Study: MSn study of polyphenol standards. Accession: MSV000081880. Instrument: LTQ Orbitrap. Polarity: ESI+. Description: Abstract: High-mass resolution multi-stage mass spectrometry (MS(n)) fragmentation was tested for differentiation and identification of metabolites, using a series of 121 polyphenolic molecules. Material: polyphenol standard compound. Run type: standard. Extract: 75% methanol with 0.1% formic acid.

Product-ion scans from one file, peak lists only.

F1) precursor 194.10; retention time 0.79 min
* 167.0848|999
* 177.0691|290
* 165.0691|93
* 178.0769|92
* 116.0488|52
* 166.0770|20

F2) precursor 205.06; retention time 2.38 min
* 177.0691|999
* 205.0640|719
* 199.0591|27
* 176.0606|24

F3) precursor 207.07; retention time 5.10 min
* 207.0670|999
* 179.0721|979
* 180.0562|211
* 199.0574|52
* 194.1923|48
* 163.1515|47
* 111.1453|47
* 110.1292|44
* 85.9951|42
* 68.0309|41
* 130.1235|40
* 80.9950|40
* 67.0358|39

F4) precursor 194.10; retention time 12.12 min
* 167.0846|999
* 177.0690|315
* 178.0768|99
* 165.0690|96
* 116.0487|54
* 166.0768|21

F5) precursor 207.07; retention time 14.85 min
* 207.0668|999
* 179.0719|850
* 180.0560|177
* 87.0059|57
* 192.2354|48
* 57.0634|44
* 77.0184|43
* 188.8178|43
* 66.9752|42
* 184.7744|40
* 178.0634|40
* 88.9612|38
* 134.8453|38
* 178.1129|35
